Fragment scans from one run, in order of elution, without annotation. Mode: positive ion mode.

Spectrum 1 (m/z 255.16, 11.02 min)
203.167 100 / 237.141 57 / 205.173 47 / 130.125 18 / 209.101 15 / 149.050 12 / 219.190 12 / 239.953 10 / 227.179 10 / 199.004 10 / 81.111 9 / 223.097 9 / 147.089 8 / 135.057 7 / 211.051 7 / 95.130 6 / 231.108 6 / 109.053 6 / 161.017 6 / 207.861 5 / 177.139 5 / 119.126 5

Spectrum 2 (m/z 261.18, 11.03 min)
243.083 100 / 186.812 44 / 203.092 37 / 166.994 36 / 233.193 36 / 215.234 33 / 204.856 26 / 231.829 21 / 123.041 19 / 201.075 16 / 134.961 15 / 173.017 14 / 146.903 14 / 257.953 13 / 178.796 13 / 222.744 11 / 204.231 11 / 191.162 11 / 180.908 11 / 229.079 10 / 190.218 10 / 168.973 10

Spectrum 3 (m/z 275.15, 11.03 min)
257.165 100 / 256.061 79 / 217.025 61 / 247.092 30 / 231.182 27 / 245.083 22 / 228.265 20 / 229.125 18 / 196.207 17 / 218.248 17 / 218.932 16 / 163.138 15 / 191.127 14 / 187.983 14 / 214.758 13 / 201.063 13 / 152.898 10 / 232.217 10 / 220.933 10 / 233.265 10 / 237.229 9 / 198.908 9

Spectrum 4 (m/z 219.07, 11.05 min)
176.979 100 / 203.081 41 / 201.178 35 / 190.911 21 / 173.126 18 / 190.076 17 / 175.062 16 / 195.840 15 / 135.093 13 / 162.997 12 / 121.121 11 / 136.880 10 / 209.772 9 / 161.051 9 / 149.068 9 / 204.095 9 / 144.936 8 / 146.978 7 / 157.041 7 / 208.805 7 / 159.108 6 / 208.065 5

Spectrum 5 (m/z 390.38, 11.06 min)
372.078 100 / 373.020 94 / 149.114 47 / 367.226 36 / 359.389 32 / 332.336 26 / 326.230 25 / 329.078 24 / 344.082 24 / 320.160 24 / 366.002 23 / 363.217 22 / 308.166 20 / 321.941 19 / 276.091 19 / 258.883 18 / 283.126 18 / 373.712 18 / 290.273 18 / 305.884 17 / 262.009 15 / 345.429 15

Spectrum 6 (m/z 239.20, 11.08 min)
220.980 100 / 163.016 58 / 181.055 33 / 133.080 33 / 211.120 27 / 192.779 21 / 167.130 18 / 215.749 17 / 177.099 15 / 151.141 15 / 203.155 11 / 197.129 10 / 178.993 10 / 138.994 9 / 137.034 8 / 207.114 7 / 119.057 7 / 123.038 6 / 152.986 6 / 168.079 6 / 236.869 5 / 230.049 5

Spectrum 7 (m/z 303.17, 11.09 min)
229.157 100 / 257.101 37 / 285.123 18 / 275.210 15 / 138.096 4

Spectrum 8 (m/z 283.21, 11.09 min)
265.026 100 / 239.136 38 / 207.154 33 / 247.137 20 / 251.141 18 / 237.056 18 / 215.160 15 / 259.280 14 / 177.228 14 / 265.777 12 / 223.171 9 / 271.837 9 / 147.006 8 / 229.037 8 / 205.207 8 / 227.266 7 / 252.962 7 / 240.126 7 / 202.887 7 / 245.219 6 / 260.016 5 / 266.705 5

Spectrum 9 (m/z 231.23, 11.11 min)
97.893 100 / 213.091 85 / 189.124 41 / 187.120 39 / 99.066 36 / 172.105 32 / 175.041 30 / 185.145 30 / 195.062 27 / 140.950 26 / 173.046 22 / 171.152 21 / 163.082 21 / 214.218 19 / 130.104 18 / 160.995 16 / 133.170 12 / 149.070 10 / 227.053 10 / 215.155 10 / 167.038 9 / 126.054 8

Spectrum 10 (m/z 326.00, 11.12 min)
307.150 100 / 279.036 56 / 253.008 49 / 280.139 30 / 308.157 29 / 252.038 26 / 281.252 18 / 233.295 18 / 237.227 16 / 269.909 15 / 249.141 15 / 316.674 14 / 265.029 14 / 146.848 14 / 151.006 12 / 293.195 12 / 296.768 12 / 294.151 11 / 180.969 10 / 208.175 10 / 267.290 10 / 282.214 10

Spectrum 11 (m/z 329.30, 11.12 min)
252.795 100 / 250.937 62 / 311.206 47 / 283.077 26 / 256.074 22 / 305.810 22 / 319.985 17 / 305.033 16 / 229.028 15 / 290.995 11 / 174.832 11 / 285.106 10 / 199.068 10 / 312.248 10 / 286.305 9 / 293.199 8 / 183.224 8 / 299.141 8 / 243.222 8 / 260.989 8 / 176.955 8 / 208.850 7

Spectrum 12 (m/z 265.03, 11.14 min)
247.198 100 / 232.962 80 / 205.050 63 / 135.122 46 / 229.078 31 / 246.157 27 / 207.190 26 / 194.110 26 / 178.153 23 / 209.051 23 / 219.036 23 / 255.959 21 / 163.153 16 / 237.140 15 / 191.117 14 / 149.089 14 / 223.955 14 / 206.127 13 / 189.017 12 / 203.882 11 / 210.788 11 / 109.100 10

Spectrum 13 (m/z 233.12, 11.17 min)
215.207 100 / 217.084 48 / 173.070 41 / 191.117 39 / 204.957 28 / 187.067 27 / 171.133 24 / 175.064 16 / 197.132 14 / 135.070 13 / 98.003 12 / 191.936 11 / 209.801 10 / 224.152 10 / 177.085 10 / 229.150 9 / 133.159 9 / 159.016 9 / 151.185 9 / 165.023 9 / 148.909 8 / 108.942 8

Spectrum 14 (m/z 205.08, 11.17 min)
186.928 100 / 163.101 74 / 149.083 46 / 177.068 46 / 133.007 45 / 159.063 44 / 135.062 32 / 189.171 30 / 104.964 25 / 133.908 20 / 190.174 18 / 109.034 17 / 195.038 15 / 147.118 14 / 144.987 13 / 81.058 12 / 166.873 11 / 62.912 11 / 131.072 10 / 169.034 8 / 172.893 7 / 141.016 7

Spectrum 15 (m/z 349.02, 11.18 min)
331.184 100 / 320.199 53 / 275.183 40 / 302.358 39 / 249.235 38 / 303.223 28 / 291.133 28 / 273.049 24 / 277.021 17 / 244.791 17 / 288.294 16 / 236.235 13 / 320.932 12 / 329.214 11 / 301.075 11 / 209.959 10 / 273.942 10 / 234.272 10 / 284.157 9 / 290.160 9 / 305.695 9 / 189.050 9

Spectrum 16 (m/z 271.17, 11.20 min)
253.049 100 / 134.880 14 / 203.088 13 / 215.111 6 / 243.302 6 / 225.035 5 / 248.053 4 / 171.170 3

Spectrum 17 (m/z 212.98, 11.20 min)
195.214 100 / 167.035 55 / 177.025 46 / 184.975 39 / 157.164 31 / 207.121 29 / 168.868 27 / 207.764 24 / 170.894 22 / 143.122 20 / 170.093 19 / 197.874 18 / 99.870 17 / 197.208 17 / 82.962 15 / 183.127 14 / 110.008 13 / 155.116 12 / 126.154 12 / 173.012 11 / 152.906 10 / 184.119 9

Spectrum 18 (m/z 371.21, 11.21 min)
325.106 100 / 259.057 91 / 353.059 60 / 204.026 24 / 206.056 21 / 291.033 20 / 281.038 19 / 129.056 18 / 339.914 17 / 272.879 16 / 327.045 15 / 340.950 14 / 240.762 14 / 231.993 12 / 233.820 10 / 329.196 9 / 218.279 9 / 262.942 9 / 257.114 8 / 271.174 8 / 338.669 7 / 306.083 7

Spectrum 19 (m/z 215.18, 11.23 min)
158.817 100 / 197.096 97 / 186.916 39 / 146.929 27 / 173.188 23 / 209.764 22 / 119.115 20 / 168.945 19 / 155.126 17 / 171.122 13 / 179.143 13 / 200.082 10 / 141.134 9 / 108.056 9 / 187.916 7 / 127.019 7 / 145.123 6 / 143.083 6 / 111.069 6 / 176.855 6 / 113.876 5 / 129.116 5

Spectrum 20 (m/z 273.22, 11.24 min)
255.212 100 / 215.265 13 / 244.781 10 / 237.245 10 / 172.803 9 / 227.033 9 / 263.847 8 / 163.066 8 / 199.092 6 / 100.055 6 / 229.171 6 / 253.193 6 / 205.192 5 / 189.079 5 / 243.259 4 / 231.013 4 / 149.107 4 / 262.016 4 / 187.957 3 / 161.119 3 / 153.202 3 / 146.912 3

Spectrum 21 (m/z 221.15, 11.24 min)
203.068 100 / 90.869 70 / 163.010 44 / 192.942 35 / 151.084 24 / 121.036 23 / 206.108 21 / 165.024 20 / 185.137 18 / 164.020 17 / 137.165 13 / 179.219 12 / 176.867 12 / 135.115 11 / 148.869 11 / 109.077 10 / 119.057 10 / 123.063 8 / 113.123 7 / 162.053 6 / 95.115 6 / 147.050 6

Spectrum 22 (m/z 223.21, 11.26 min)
205.061 100 / 177.000 51 / 150.970 43 / 148.997 25 / 163.133 24 / 165.121 21 / 181.183 19 / 139.114 19 / 195.086 16 / 166.970 11 / 159.035 10 / 135.082 10 / 107.091 8 / 145.064 8 / 137.039 8 / 125.057 8 / 191.090 8 / 120.995 7 / 146.999 7 / 220.795 7 / 96.935 6 / 161.013 6

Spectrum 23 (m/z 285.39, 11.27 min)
267.060 100 / 205.157 53 / 243.130 42 / 217.158 40 / 261.294 36 / 257.000 34 / 222.999 33 / 239.113 25 / 270.184 14 / 149.083 13 / 249.309 13 / 160.968 12 / 244.025 11 / 203.048 10 / 246.861 9 / 187.045 8 / 159.011 8 / 225.085 8 / 201.113 8 / 170.855 7 / 168.905 7 / 124.994 7

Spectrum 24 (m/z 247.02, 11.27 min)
229.129 100 / 191.117 24 / 218.957 23 / 187.120 20 / 200.974 17 / 173.031 16 / 177.023 16 / 211.196 11 / 189.014 9 / 190.064 9 / 234.779 8 / 127.030 8 / 161.110 8 / 205.179 8 / 203.051 8 / 217.217 7 / 218.138 7 / 121.086 6 / 210.131 5 / 224.791 5 / 139.096 4 / 83.889 4

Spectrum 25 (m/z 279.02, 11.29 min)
149.086 100 / 261.200 61 / 260.012 38 / 186.064 28 / 233.024 25 / 270.110 24 / 207.248 19 / 219.074 17 / 167.035 17 / 266.960 17 / 234.072 17 / 255.925 13 / 250.305 12 / 221.203 12 / 201.868 12 / 232.022 11 / 235.136 11 / 236.179 11 / 195.128 9 / 171.087 9 / 177.100 9 / 243.171 9

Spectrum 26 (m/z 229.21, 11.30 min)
151.126 100 / 211.063 90 / 184.172 83 / 107.998 82 / 161.075 70 / 200.957 59 / 172.910 51 / 185.221 40 / 183.091 33 / 205.824 29 / 105.031 23 / 213.927 19 / 187.142 17 / 193.032 16 / 130.116 15 / 170.990 14 / 174.880 13 / 136.935 13 / 109.032 12 / 214.861 12 / 199.041 11 / 155.194 11

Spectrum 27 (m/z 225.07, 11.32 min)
207.076 100 / 201.819 37 / 179.014 30 / 196.930 29 / 165.188 13 / 167.071 13 / 160.972 12 / 183.109 11 / 163.131 10 / 105.106 9 / 151.136 9 / 155.105 7 / 168.963 7 / 137.044 7 / 149.144 7 / 139.100 6 / 81.013 6 / 111.029 5 / 135.070 4 / 181.235 3 / 195.098 3 / 115.060 3

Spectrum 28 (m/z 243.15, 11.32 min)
215.162 100 / 225.032 73 / 169.136 48 / 196.980 42 / 187.149 39 / 183.033 36 / 228.276 28 / 159.054 26 / 225.915 24 / 201.108 22 / 215.904 20 / 121.054 19 / 186.194 17 / 216.766 16 / 171.083 15 / 201.822 14 / 193.033 14 / 199.166 12 / 155.135 11 / 83.000 11 / 103.058 10 / 213.029 10

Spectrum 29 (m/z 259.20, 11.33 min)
175.091 100 / 231.117 60 / 241.139 56 / 242.011 38 / 230.005 27 / 235.893 23 / 165.110 20 / 248.046 17 / 213.144 14 / 149.062 14 / 214.184 13 / 203.006 13 / 246.771 12 / 215.101 9 / 218.117 9 / 201.162 9 / 167.113 8 / 111.986 7 / 220.863 6 / 191.114 6 / 134.921 6 / 199.077 6

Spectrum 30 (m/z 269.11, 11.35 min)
251.198 100 / 201.120 49 / 197.109 47 / 223.231 22 / 219.210 21 / 250.304 19 / 205.162 17 / 149.073 15 / 217.087 12 / 209.219 12 / 147.154 11 / 233.052 10 / 133.096 9 / 155.058 8 / 94.951 7 / 169.147 7 / 199.120 7 / 226.950 7 / 225.166 7 / 231.125 6 / 237.127 6 / 163.075 6

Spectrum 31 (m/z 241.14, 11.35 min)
222.987 100 / 212.956 81 / 135.155 46 / 230.956 43 / 185.240 43 / 225.928 41 / 213.994 28 / 217.881 28 / 198.116 25 / 127.011 24 / 230.254 23 / 149.150 23 / 196.020 21 / 168.892 20 / 200.927 17 / 143.118 15 / 225.190 14 / 183.162 14 / 205.991 12 / 144.841 11 / 141.074 11 / 125.064 10

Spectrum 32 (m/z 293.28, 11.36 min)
275.142 100 / 101.085 22 / 247.024 11 / 265.264 10 / 233.065 7 / 235.248 6 / 155.072 5 / 221.266 5 / 261.023 5 / 257.003 5 / 189.052 4 / 244.143 3 / 204.896 3 / 236.993 3 / 193.102 3 / 206.138 3 / 153.049 3 / 146.021 3 / 97.130 3 / 243.169 3

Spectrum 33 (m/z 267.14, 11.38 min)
249.067 100 / 209.203 24 / 207.045 19 / 220.939 18 / 175.190 17 / 239.110 13 / 197.194 12 / 199.066 12 / 186.990 10 / 244.014 10 / 147.043 10 / 193.168 10 / 179.122 9 / 173.022 9 / 161.112 9 / 231.225 9 / 264.948 9 / 223.216 8 / 219.921 7 / 162.829 7 / 234.986 6 / 193.984 6

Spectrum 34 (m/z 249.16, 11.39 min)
231.124 100 / 189.113 42 / 192.797 35 / 226.029 31 / 203.191 30 / 161.068 25 / 175.076 13 / 153.034 11 / 190.898 11 / 185.155 11 / 239.157 10 / 175.973 10 / 163.166 10 / 165.214 9 / 136.959 8 / 85.060 8 / 166.949 7 / 121.097 6 / 145.155 5 / 105.036 4 / 171.167 4 / 135.092 4

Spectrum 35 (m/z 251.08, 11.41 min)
233.093 100 / 201.241 86 / 193.056 25 / 223.004 23 / 204.803 22 / 174.909 19 / 176.784 14 / 244.236 14 / 208.766 13 / 233.975 13 / 245.905 12 / 245.257 10 / 145.158 10 / 173.098 9 / 190.867 9 / 116.953 9 / 135.045 8 / 218.976 8 / 180.830 7 / 171.956 7 / 242.724 7 / 136.081 6

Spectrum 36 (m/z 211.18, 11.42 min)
193.010 100 / 142.131 70 / 182.908 43 / 158.946 28 / 165.120 24 / 168.992 23 / 177.149 22 / 149.066 18 / 175.162 15 / 94.998 15 / 123.124 14 / 108.944 12 / 151.200 10 / 136.977 9 / 113.091 8 / 153.091 8 / 155.091 6 / 202.084 6 / 127.064 6 / 141.060 6 / 211.177 6 / 195.950 5

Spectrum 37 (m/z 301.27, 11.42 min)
283.028 100 / 255.129 96 / 233.206 27 / 273.249 27 / 245.044 24 / 100.008 24 / 228.123 15 / 181.997 15 / 277.894 14 / 257.174 11 / 237.167 11 / 256.108 10 / 141.062 9 / 230.234 9 / 264.948 8 / 195.249 8 / 227.134 8 / 243.254 7 / 180.847 7 / 240.195 7 / 201.083 7 / 239.150 7

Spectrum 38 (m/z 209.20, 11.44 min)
191.095 100 / 109.105 55 / 135.085 24 / 152.873 21 / 123.156 15 / 167.144 10 / 173.094 10 / 139.087 7 / 181.077 5 / 151.103 5 / 163.121 4 / 95.072 4 / 165.119 3

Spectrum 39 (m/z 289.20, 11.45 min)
271.190 100 / 229.029 91 / 207.040 52 / 233.102 49 / 220.755 21 / 257.185 15 / 205.097 14 / 214.918 14 / 159.000 14 / 211.183 13 / 247.288 13 / 243.082 9 / 217.214 8 / 173.085 7 / 201.049 6 / 213.222 6 / 177.124 5 / 171.132 5 / 161.165 4 / 275.036 4 / 253.110 3 / 219.070 3

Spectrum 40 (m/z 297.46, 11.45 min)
279.048 100 / 239.176 27 / 161.105 22 / 265.057 16 / 261.143 11 / 251.145 10 / 280.202 10 / 228.898 9 / 181.154 9 / 193.114 8 / 225.099 7 / 195.104 7 / 252.281 6 / 209.135 5 / 223.278 5 / 238.243 4 / 237.205 4 / 266.206 4 / 249.961 4 / 215.023 3 / 235.094 3 / 284.187 3

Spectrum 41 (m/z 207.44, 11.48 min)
151.042 100 / 189.075 81 / 179.053 60 / 132.997 55 / 148.961 32 / 147.137 27 / 165.167 24 / 88.995 21 / 137.074 21 / 145.142 20 / 123.082 20 / 109.140 12 / 162.961 9 / 204.021 9 / 107.084 9 / 118.869 9 / 120.904 7 / 180.230 7 / 198.108 7 / 178.096 7 / 135.178 6 / 177.107 6

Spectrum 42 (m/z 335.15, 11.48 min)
317.151 100 / 289.130 96 / 291.172 41 / 275.024 30 / 262.275 25 / 279.171 25 / 263.050 24 / 296.843 22 / 216.893 20 / 253.096 20 / 277.033 18 / 299.158 17 / 250.193 17 / 316.134 15 / 222.751 15 / 209.180 14 / 248.904 13 / 220.795 13 / 321.004 13 / 261.264 12 / 217.852 12 / 251.286 11

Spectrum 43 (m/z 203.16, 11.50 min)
147.002 100 / 132.966 49 / 161.011 43 / 185.063 31 / 119.006 30 / 105.111 25 / 175.092 24 / 95.087 22 / 134.976 21 / 109.126 19 / 179.865 15 / 157.148 13 / 107.051 13 / 123.026 8 / 159.105 8 / 143.001 7 / 142.007 7 / 81.061 7 / 194.121 6 / 160.132 6 / 145.093 5 / 125.050 4

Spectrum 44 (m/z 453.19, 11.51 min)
435.337 100 / 323.711 59 / 434.221 52 / 265.051 35 / 409.112 21 / 421.080 21 / 444.822 17 / 438.352 17 / 319.022 17 / 407.022 15 / 308.848 14 / 274.866 14 / 373.033 14 / 304.231 13 / 298.747 12 / 425.191 11 / 339.208 11 / 295.363 11 / 290.860 10 / 376.947 10 / 365.236 10 / 237.281 9

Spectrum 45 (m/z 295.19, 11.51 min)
158.975 100 / 226.907 61 / 277.298 55 / 266.979 16 / 237.058 14 / 249.176 12 / 239.082 11 / 251.163 11 / 235.257 11 / 223.109 9 / 90.944 8 / 225.239 8 / 221.038 7 / 222.004 7 / 265.265 7 / 209.027 6 / 139.093 6 / 183.128 5 / 177.089 5 / 282.081 5 / 273.055 4 / 286.017 4

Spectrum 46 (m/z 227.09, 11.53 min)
158.939 100 / 208.992 50 / 181.187 20 / 191.126 16 / 90.903 16 / 199.158 12 / 175.059 9 / 164.904 9 / 129.053 4 / 177.149 4 / 153.038 4 / 147.099 4 / 168.985 3 / 148.929 3 / 167.078 3 / 139.069 3 / 171.184 3

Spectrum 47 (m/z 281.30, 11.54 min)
223.105 100 / 263.087 31 / 235.086 12 / 193.086 7 / 209.127 5 / 253.109 5 / 221.152 4 / 207.055 3

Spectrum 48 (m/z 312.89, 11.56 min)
280.084 100 / 281.289 17 / 149.041 15 / 267.157 15 / 295.054 15 / 284.193 7 / 294.047 7 / 279.139 6 / 269.088 5 / 284.850 3 / 270.837 3 / 91.070 3 / 255.147 3 / 198.917 3

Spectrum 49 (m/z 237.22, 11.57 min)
219.088 100 / 191.196 52 / 213.871 35 / 235.007 35 / 177.188 34 / 155.041 32 / 159.084 32 / 193.065 29 / 203.113 28 / 181.032 28 / 165.003 27 / 201.230 22 / 179.098 22 / 163.071 18 / 149.119 16 / 174.995 14 / 160.999 14 / 91.066 14 / 125.072 13 / 139.069 13 / 147.046 12 / 121.021 11

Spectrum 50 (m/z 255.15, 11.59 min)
203.043 100 / 205.143 66 / 237.061 48 / 213.158 43 / 149.169 22 / 146.981 18 / 204.110 18 / 209.069 15 / 126.848 15 / 219.140 12 / 227.206 11 / 185.068 10 / 133.023 9 / 135.158 9 / 141.028 8 / 159.194 8 / 81.053 8 / 125.129 7 / 109.009 7 / 176.897 6 / 210.876 6 / 240.129 6

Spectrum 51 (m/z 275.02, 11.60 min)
256.172 100 / 257.175 61 / 215.096 26 / 247.135 21 / 246.252 19 / 199.844 16 / 230.969 12 / 251.950 12 / 197.236 10 / 201.190 10 / 218.813 10 / 132.911 9 / 258.102 9 / 159.112 9 / 259.981 9 / 213.848 9 / 242.892 7 / 242.215 6 / 236.132 6 / 237.041 6 / 272.305 5 / 206.968 5

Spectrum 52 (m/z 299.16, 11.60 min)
271.100 100 / 281.185 40 / 225.009 31 / 211.043 28 / 253.164 19 / 231.103 14 / 163.031 11 / 263.189 7 / 290.334 7 / 199.005 6 / 284.207 6 / 184.935 5 / 273.148 5 / 186.940 4 / 196.765 4 / 227.128 3 / 293.177 3 / 266.858 3 / 297.089 3 / 171.023 3

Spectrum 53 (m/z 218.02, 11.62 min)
199.922 100 / 183.034 79 / 190.243 54 / 161.176 52 / 172.223 48 / 182.226 46 / 198.985 42 / 154.957 41 / 174.075 41 / 125.978 38 / 194.777 35 / 179.151 35 / 189.073 32 / 134.058 28 / 163.952 26 / 80.965 25 / 105.992 25 / 162.212 24 / 200.982 22 / 186.965 21 / 170.983 20 / 108.097 19

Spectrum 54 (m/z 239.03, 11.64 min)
221.021 100 / 211.027 62 / 167.033 46 / 193.080 42 / 132.966 37 / 162.983 26 / 183.028 18 / 203.072 15 / 176.926 14 / 197.119 13 / 109.034 13 / 105.037 11 / 192.026 11 / 207.176 9 / 165.103 9 / 198.080 9 / 180.922 8 / 151.188 8 / 195.123 8 / 168.953 8 / 89.070 7 / 141.178 6

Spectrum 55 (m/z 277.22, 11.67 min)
259.161 100 / 202.816 95 / 230.951 27 / 229.979 23 / 235.235 17 / 219.035 15 / 233.066 14 / 217.029 10 / 150.954 8 / 205.169 8 / 149.096 7 / 234.169 7 / 221.957 6 / 253.215 5 / 263.291 5 / 173.072 5 / 262.022 5 / 163.009 4 / 162.042 4 / 213.033 4 / 179.213 4 / 245.139 4

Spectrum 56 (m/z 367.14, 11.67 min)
349.236 100 / 309.102 48 / 348.325 39 / 251.239 29 / 231.169 19 / 290.966 16 / 331.392 16 / 337.725 15 / 335.229 14 / 338.839 14 / 253.265 13 / 217.120 13 / 237.051 12 / 307.321 11 / 295.110 10 / 220.883 9 / 248.183 9 / 263.166 9 / 323.351 9 / 306.337 8 / 330.412 8 / 165.902 8

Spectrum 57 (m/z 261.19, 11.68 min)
243.024 100 / 238.266 28 / 135.065 25 / 219.038 22 / 163.106 21 / 233.234 20 / 167.021 20 / 164.898 18 / 214.991 18 / 223.230 13 / 196.001 13 / 159.117 13 / 251.964 12 / 191.143 10 / 205.024 9 / 178.942 9 / 254.867 7 / 247.045 7 / 189.037 6 / 177.805 6 / 229.035 6 / 123.087 6

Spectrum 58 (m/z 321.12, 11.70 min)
303.244 100 / 289.026 47 / 275.247 37 / 292.813 25 / 239.090 23 / 261.249 22 / 190.056 19 / 246.981 18 / 312.243 18 / 250.200 17 / 241.283 16 / 221.051 16 / 262.241 15 / 189.201 12 / 233.056 11 / 304.156 11 / 291.262 10 / 149.157 10 / 252.905 10 / 260.155 10 / 228.223 10 / 187.198 9

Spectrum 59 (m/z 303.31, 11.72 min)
285.130 100 / 257.117 60 / 228.994 22 / 259.154 16 / 168.069 4 / 136.174 3

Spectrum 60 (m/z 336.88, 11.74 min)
319.259 100 / 293.247 100 / 318.354 55 / 290.204 42 / 261.850 41 / 308.773 27 / 291.160 26 / 198.098 23 / 212.053 20 / 155.903 18 / 304.114 17 / 154.072 16 / 276.197 15 / 186.103 15 / 247.894 14 / 313.736 14 / 262.849 14 / 260.880 14 / 320.947 13 / 279.331 12 / 320.139 12 / 223.141 12

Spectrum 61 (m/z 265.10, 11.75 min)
247.164 100 / 205.054 80 / 193.193 52 / 135.007 50 / 219.068 40 / 237.052 37 / 176.970 31 / 191.098 31 / 248.118 28 / 236.282 26 / 123.088 25 / 186.990 22 / 189.139 20 / 255.776 19 / 234.241 19 / 229.153 18 / 244.256 15 / 181.197 14 / 165.048 14 / 162.943 14 / 173.040 13 / 149.042 13

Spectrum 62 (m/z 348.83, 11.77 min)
331.239 100 / 330.243 44 / 317.208 30 / 291.258 26 / 234.209 24 / 305.292 23 / 316.135 20 / 274.056 20 / 193.106 19 / 302.222 18 / 223.211 17 / 285.291 16 / 318.007 16 / 275.337 15 / 277.190 15 / 206.981 13 / 326.327 13 / 333.183 13 / 221.068 12 / 304.017 11 / 319.004 10 / 263.752 9

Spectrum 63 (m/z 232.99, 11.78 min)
215.176 100 / 191.086 65 / 217.113 64 / 187.170 54 / 173.136 50 / 97.956 40 / 106.032 35 / 175.043 30 / 204.946 24 / 220.106 23 / 190.125 20 / 170.925 19 / 146.951 16 / 204.037 15 / 142.042 13 / 218.041 11 / 158.898 11 / 189.028 10 / 106.953 9 / 87.956 9 / 163.191 8 / 197.250 8

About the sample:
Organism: Okeania hirsuta
Project: Cyanobacteria, Okeania hirsuta
Repository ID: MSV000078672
